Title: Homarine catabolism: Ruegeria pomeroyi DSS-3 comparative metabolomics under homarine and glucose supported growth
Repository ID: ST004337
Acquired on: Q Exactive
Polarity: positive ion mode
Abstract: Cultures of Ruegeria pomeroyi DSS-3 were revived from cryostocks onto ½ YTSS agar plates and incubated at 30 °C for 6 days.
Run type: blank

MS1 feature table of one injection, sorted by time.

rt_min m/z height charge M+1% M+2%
9.72 471.5568 7.4e4 - - -
9.72 366.5488 7.3e4 - - -
9.72 870.0793 6.9e4 - - -
9.72 289.0410 6.3e4 - - -
9.72 525.5586 4.7e4 - - -
9.72 232.0440 3.7e4 - - -
9.72 307.1471 3.6e4 - - -
9.72 874.5701 3.5e4 - - -
9.72 550.5619 3.4e4 - - -
9.72 523.5615 2.8e4 - - -
9.72 182.1903 2.1e4 - - -
9.72 95.0859 2.0e4 - - -
9.74 395.0474 1.4e5 - - -
9.74 312.5469 1.1e5 - - -
9.74 392.0513 8.9e4 - - -
9.74 553.5583 7.7e4 - - -
9.74 421.5488 6.8e4 - - -
9.74 310.5499 6.4e4 - - -
9.74 313.5455 6.1e4 - - -
9.74 363.5532 4.9e4 - - -
9.74 474.5526 4.0e4 - - -
9.74 527.5557 3.8e4 - - -
9.74 556.5341 2.6e4 - - -
9.75 287.0439 1.9e5 - - -
9.75 339.0483 1.6e5 - - -
9.75 389.0563 1.2e5 - - -
9.75 549.0647 9.2e4 - - -
9.75 554.5568 6.0e4 - - -
9.75 712.5680 5.4e4 - - -
9.75 558.0512 4.9e4 - - -
9.75 470.5585 4.7e4 - - -
9.75 524.5595 4.0e4 - - -
9.75 601.0691 3.4e4 - - -
9.75 823.0660 3.2e4 - - -
9.75 60.0673 3.1e4 - - -
9.75 73.0348 2.4e4 - - -
9.75 133.0631 2.4e4 - - -
9.75 469.5598 1.8e4 - - -
9.77 283.0498 1.8e5 - - -
9.77 495.0628 1.7e5 - - -
9.77 876.0711 9.5e4 1 78 -
9.77 337.0512 9.0e4 - - -
9.77 289.1365 7.8e4 - - -
9.77 416.5563 5.7e4 - - -
9.77 551.5610 5.0e4 - - -
9.77 579.5602 4.6e4 - - -
9.77 737.5715 3.6e4 - - -
9.77 183.9960 2.7e4 - - -
9.78 872.0768 1.4e5 - - -
9.78 447.0518 1.3e5 - - -
9.78 420.5503 1.3e5 - - -
9.78 656.0694 1.3e5 - - -
9.78 611.0541 7.1e4 - - -
9.78 449.0488 6.9e4 - - -
9.78 390.0542 4.0e4 - - -
9.78 869.0804 3.3e4 - - -
9.78 256.2636 2.1e4 - - -
9.78 286.0448 1.9e4 - - -
9.80 445.0548 1.8e5 - - -
9.80 662.0607 1.7e5 - - -
9.80 873.5736 5.1e4 - - -
9.80 821.0690 4.1e4 - - -
9.80 577.5625 3.6e4 - - -
9.80 528.5537 3.5e4 - - -
9.80 114.0665 2.1e4 - - -
9.80 341.0086 2.0e4 - - -
9.80 234.0409 1.8e4 - - -
9.82 580.5591 4.9e4 1 61 -
9.82 181.9989 3.0e4 - - -
9.82 725.0489 2.7e4 - - -
9.82 602.0678 2.7e4 - - -
9.83 364.5517 9.8e4 - - -
9.83 557.0529 9.3e4 - - -
9.83 505.0481 8.6e4 - - -
9.83 722.0161 6.8e4 - - -
9.83 714.0287 6.0e4 - - -
9.83 473.5540 5.2e4 - - -
9.83 394.0484 4.8e4 - - -
9.83 452.0450 4.5e4 - - -
9.83 817.0754 2.9e4 - - -
9.83 230.0469 2.9e4 - - -
9.83 84.0580 2.2e4 - - -
9.83 198.1279 1.9e4 - - -
9.83 233.1122 1.8e4 - - -
9.85 873.0752 1.5e5 - - -
9.85 93.0219 1.1e5 - - -
9.85 344.0413 7.1e4 - - -
9.85 555.5550 4.1e4 - - -
9.85 739.5683 4.1e4 - - -
9.85 654.0724 3.8e4 - - -
9.85 738.5702 3.5e4 - - -
9.85 171.0844 3.4e4 - - -
9.85 209.9873 3.3e4 - - -
9.85 216.0952 1.6e4 - - -
9.86 60.0582 1.6e5 - - -
9.86 716.0246 1.0e5 - - -
9.86 526.5570 4.5e4 - - -
9.86 314.5441 4.0e4 - - -
9.86 183.0346 3.3e4 - - -
9.86 462.2280 2.4e4 - - -
9.86 168.9607 2.3e4 - - -
9.86 142.0801 2.2e4 - - -
9.86 164.1363 1.9e4 - - -
9.86 446.5529 1.7e4 - - -
9.86 309.5516 1.7e4 - - -
9.88 720.0558 1.0e5 - - -
9.88 270.1481 6.1e4 - - -
9.88 878.0662 4.3e4 1 80 -
9.88 67.0424 2.9e4 - - -
9.89 196.0069 3.8e4 - - -
9.89 742.5638 2.3e4 - - -
9.91 106.0529 3.5e4 - - -
9.91 733.9961 3.4e4 - - -
9.91 288.2896 2.0e4 - - -
9.91 237.1961 1.9e4 - - -
9.92 209.0429 5.7e4 - - -
9.92 111.0394 2.2e4 - - -
9.92 119.0838 1.9e4 - - -
9.92 554.5362 1.7e4 - - -
9.94 138.0913 6.5e4 - - -
9.94 194.0098 5.8e4 - - -
9.94 111.0668 2.1e4 - - -
9.94 133.0762 2.0e4 - - -
9.96 153.0739 2.8e4 - - -
9.97 60.0582 1.6e5 - - -
9.97 256.0815 8.0e4 - - -
9.97 247.1288 5.2e4 - - -
9.97 199.1694 1.9e4 - - -
9.97 186.1854 1.7e4 - - -
9.99 124.0394 5.4e4 - - -
9.99 242.2227 4.7e4 - - -
9.99 152.9831 2.3e4 - - -
10.02 100.0761 1.3e5 - - -
10.02 60.0674 3.0e4 - - -
10.02 185.1285 2.1e4 - - -
10.02 173.1286 1.7e4 - - -
10.03 98.9846 8.1e4 - - -
10.03 123.1168 2.3e4 - - -
10.03 325.0349 1.9e4 - - -
10.03 120.0558 1.7e4 - - -
10.05 313.9831 4.5e4 - - -
10.05 173.0211 2.2e4 - - -
10.05 151.0966 2.1e4 - - -
10.05 128.1071 1.8e4 - - -
10.05 367.0710 1.8e4 - - -
10.05 193.1588 1.8e4 - - -
10.05 160.1332 1.7e4 - - -
10.05 361.1690 1.7e4 - - -
10.06 95.0190 4.3e4 - - -
10.06 140.0107 3.7e4 - - -
10.06 731.9988 1.6e4 - - -
10.08 349.1690 1.2e5 1 12 -
10.08 346.0548 2.1e4 - - -
10.08 103.1252 2.0e4 - - -
10.08 208.1697 1.8e4 - - -
10.08 179.1624 1.7e4 - - -
10.10 226.1074 3.0e4 - - -
10.10 391.9606 2.5e4 - - -
10.10 193.1336 2.4e4 - - -
10.10 168.0768 1.7e4 - - -
10.11 182.0330 6.8e4 - - -
10.11 162.0761 5.8e4 - - -
10.11 269.0396 5.8e4 - - -
10.11 261.0969 3.2e4 - - -
10.11 243.0863 2.1e4 - - -
10.11 141.0065 1.8e4 - - -
10.13 371.1510 8.3e4 - - -
10.13 116.0709 4.5e4 - - -
10.13 244.1179 4.1e4 - - -
10.13 291.0214 3.7e4 - - -
10.13 184.0302 2.8e4 - - -
10.13 256.1654 2.5e4 - - -
10.13 256.2635 2.5e4 - - -
10.13 336.3260 2.2e4 - - -
10.13 172.0969 2.0e4 - - -
10.13 166.0499 1.9e4 - - -
10.13 160.0969 1.9e4 - - -
10.13 158.0813 1.9e4 - - -
10.13 206.1024 1.8e4 - - -
10.13 97.0653 1.7e4 - - -
10.14 117.1138 8.2e4 - - -
10.14 153.0903 7.8e4 - - -
10.14 148.0345 2.3e4 - - -
10.14 198.9651 2.2e4 - - -
10.14 217.8943 1.8e4 - - -
10.16 82.9455 7.6e4 - - -
10.16 96.9222 5.3e4 - - -
10.16 138.9065 2.8e4 - - -
10.16 349.9941 2.6e4 - - -
10.16 155.0871 2.4e4 - - -
10.16 196.8652 2.1e4 - - -
10.16 214.9425 2.0e4 - - -
10.16 140.9036 1.9e4 - - -
10.16 198.8623 1.9e4 - - -
10.16 148.0969 1.8e4 - - -
10.18 292.0355 5.7e4 - - -
10.18 294.0324 2.5e4 - - -
10.18 284.1968 1.9e4 - - -
10.19 140.9591 4.6e4 - - -
10.19 128.0568 4.2e4 - - -
10.19 276.8948 1.8e4 - - -
10.21 145.9854 4.0e4 - - -
10.21 401.1614 2.4e4 - - -
10.21 185.0645 1.8e4 - - -
10.22 261.1210 7.9e4 - - -
10.22 235.0805 3.1e4 - - -
10.22 203.0152 1.7e4 - - -
10.24 182.1904 1.8e4 - - -
10.25 123.1170 3.0e4 - - -
10.25 151.0866 1.7e4 - - -
10.29 122.0814 3.5e4 - - -
10.29 266.1000 1.6e4 - - -
10.33 81.0454 9.3e4 - - -
10.33 294.8770 2.1e4 - - -
10.33 399.8909 1.8e4 - - -
10.35 105.0679 2.1e4 - - -
10.37 339.2642 2.2e4 - - -
10.38 60.0582 1.5e5 - - -
10.38 201.1962 1.5e5 1 17 -
10.38 141.9546 5.4e4 - - -
10.40 187.1442 3.5e4 - - -
10.40 443.1836 3.3e4 - - -
10.40 60.0674 2.1e4 - - -
10.42 315.3006 2.0e4 - - -
10.43 141.0004 5.9e4 - - -
10.45 205.0684 6.8e4 - - -
10.47 176.0918 2.5e4 - - -
10.47 123.1170 1.9e4 - - -
10.48 117.1471 3.3e4 - - -
10.50 120.0658 1.2e5 - - -
10.50 215.0375 2.9e4 - - -
10.50 385.0987 2.0e4 - - -
10.50 147.0736 1.9e4 - - -
10.50 329.2798 1.6e4 - - -
10.51 152.0290 1.7e5 - - -
10.51 214.0035 2.4e4 - - -
10.53 189.9850 3.4e4 - - -
10.53 137.9839 3.4e4 - - -
10.53 234.0700 3.3e4 - - -
10.53 129.0410 2.8e4 - - -
10.53 333.0864 2.4e4 - - -
10.53 233.0632 2.0e4 - - -
10.55 171.0736 5.8e4 - - -
10.55 155.1543 3.4e4 - - -
10.55 193.0556 2.1e4 - - -
10.56 191.1027 9.6e4 - - -
10.56 182.0481 2.3e4 - - -
10.56 134.0814 1.6e4 - - -
10.61 275.0911 1.9e4 - - -
10.61 129.1388 1.8e4 - - -
10.70 400.8875 5.2e4 - - -
10.71 278.9031 9.5e4 - - -
10.71 112.0621 4.3e4 - - -
10.71 236.0724 3.6e4 - - -
10.71 86.0970 1.7e4 - - -
10.73 144.9275 7.0e4 - - -
10.73 218.9364 5.5e4 - - -
10.73 139.1230 4.7e4 - - -
10.73 356.8805 4.5e4 - - -
10.73 96.0561 2.1e4 - - -
10.73 478.8651 1.7e4 - - -
10.73 120.0559 1.7e4 - - -
10.74 60.0582 1.4e5 - - -
10.74 137.9839 3.6e4 - - -
10.74 60.0674 2.8e4 - - -
10.74 474.8937 2.0e4 - - -
10.76 396.9162 2.2e4 - - -
10.76 234.9175 1.7e4 - - -
10.78 143.1543 2.4e4 - - -
10.78 263.0738 2.0e4 - - -
10.78 107.9672 1.6e4 - - -
10.79 316.1883 6.6e4 - - -
10.79 168.1210 2.4e4 - - -
10.81 198.9497 2.1e4 - - -
10.81 162.9291 1.7e4 - - -
10.81 128.1071 1.6e4 - - -
10.83 75.0560 9.5e4 - - -
10.83 180.1211 2.6e4 - - -
10.83 149.0598 1.7e4 - - -
10.84 120.9725 2.2e4 - - -
10.84 168.9461 1.9e4 - - -
10.86 300.8851 2.5e4 - - -
10.86 298.9089 2.2e4 - - -
10.86 186.9441 2.0e4 - - -
10.86 338.8699 1.8e4 - - -
10.88 139.0916 1.8e4 - - -
10.89 300.9769 5.8e4 1 24 -
10.89 174.0874 1.9e4 - - -
10.91 141.0005 6.3e4 - - -
10.91 164.1009 4.8e4 - - -
10.91 170.1307 2.9e4 - - -
10.91 212.0740 2.5e4 - - -
10.91 279.9027 1.7e4 - - -
10.92 94.0656 9.1e4 - - -
10.92 202.9218 1.9e4 - - -
10.97 299.9428 3.3e4 - - -
10.97 416.8470 1.7e4 - - -
10.99 60.0582 1.4e5 - - -
10.99 226.1801 3.4e4 - - -
11.01 60.0674 2.7e4 - - -
11.02 136.9709 3.2e4 - - -
11.04 120.0779 2.9e4 - - -
11.04 126.0915 1.7e4 - - -
11.05 254.1004 1.7e4 - - -
11.07 210.9978 4.3e4 - - -
11.09 90.0555 1.5e5 - - -
11.09 152.1008 4.8e4 - - -
11.09 212.0398 2.3e4 - - -
11.10 137.0377 1.4e5 - - -
11.10 248.1363 2.5e4 - - -
11.10 177.0302 2.4e4 - - -
11.10 352.0168 2.2e4 - - -
11.10 139.0502 2.1e4 - - -
11.12 134.1004 1.3e5 1 8 -
11.12 196.0624 3.9e4 - - -
11.12 195.0282 2.5e4 - - -
11.12 213.0737 2.4e4 - - -
11.12 270.1183 2.3e4 - - -
11.14 171.0511 5.1e4 - - -
11.14 238.1229 3.1e4 - - -
11.14 127.0616 1.7e4 - - -
11.15 197.0963 7.8e4 - - -
11.15 94.0713 2.3e4 - - -
11.15 530.9920 2.1e4 - - -
11.17 467.0913 1.8e4 - - -
11.17 151.0478 1.7e4 - - -
11.18 209.1538 1.7e4 - - -
11.20 169.0584 1.4e5 - - -
11.20 474.9975 4.1e4 - - -
11.21 171.0764 7.3e4 - - -
11.21 191.0403 2.9e4 - - -
11.21 155.0426 2.3e4 - - -
11.23 94.0456 8.8e4 - - -
11.23 141.0004 6.1e4 - - -
11.23 396.3947 3.7e4 - - -
11.23 60.0673 2.7e4 - - -
11.23 468.9888 1.8e4 - - -
11.25 352.0584 5.5e4 - - -
11.25 415.0172 2.5e4 - - -
11.25 377.0559 2.1e4 - - -
11.25 317.1917 1.9e4 - - -
11.26 431.0329 1.5e5 1 19 -
11.26 453.0151 1.3e5 1 14 -
11.26 355.0739 5.2e4 - - -
11.26 148.1121 1.9e4 - - -
11.28 397.0194 8.9e4 - - -
11.28 416.0513 4.6e4 1 30 -
11.28 391.0112 2.4e4 - - -
11.28 412.9933 1.7e4 - - -
11.28 298.9088 1.7e4 - - -
11.28 206.1024 1.6e4 - - -
11.30 258.1101 1.5e5 1 11 -
11.30 141.0471 4.9e4 - - -
11.30 509.0103 2.5e4 - - -
11.30 212.0740 2.0e4 - - -
11.31 348.0702 2.6e4 - - -
11.31 280.0920 2.3e4 - - -
11.33 664.1169 3.9e4 1 24 -
11.36 294.9725 1.9e4 - - -
11.39 217.0820 5.4e4 - - -
11.41 239.0640 2.8e4 - - -
11.41 259.9504 2.2e4 - - -
11.42 278.9950 5.5e4 - - -
11.42 139.0501 2.1e4 - - -
11.42 337.9276 1.8e4 - - -
11.42 275.9279 1.6e4 - - -
11.46 352.9089 2.1e4 - - -
11.47 190.0711 1.9e4 - - -
11.47 182.0236 1.7e4 - - -
11.52 60.0582 1.6e5 - - -
11.55 89.0715 1.8e5 - - -
11.55 85.0766 1.6e5 - - -
11.55 103.0870 1.6e5 - - -
11.55 112.0873 1.6e5 - - -
11.55 126.1028 1.6e5 - - -
11.55 228.0689 1.5e5 - - -
11.55 111.0920 1.4e5 - - -
11.55 91.0508 1.4e5 - - -
11.55 140.0819 1.4e5 - - -
11.55 113.0713 1.3e5 - - -
11.55 99.0558 1.3e5 - - -
11.55 128.0820 1.2e5 - - -
11.55 114.0665 1.1e5 - - -
11.55 76.0764 1.0e5 - - -
11.55 115.0869 1.0e5 - - -
11.55 117.1025 1.0e5 - - -
11.55 110.0716 9.9e4 - - -
11.55 117.1138 9.8e4 - - -
11.55 124.0871 9.5e4 - - -
11.55 131.0817 9.3e4 - - -
11.55 89.0351 9.2e4 - - -
11.55 146.0925 9.1e4 - - -
11.55 126.0664 9.1e4 - - -
11.55 153.0904 8.7e4 - - -
11.55 100.0510 8.3e4 - - -
11.55 100.0874 7.8e4 - - -
11.55 127.0868 7.8e4 - - -
11.55 88.0511 7.6e4 - - -
11.55 132.0769 7.0e4 - - -
11.55 122.0715 6.9e4 - - -
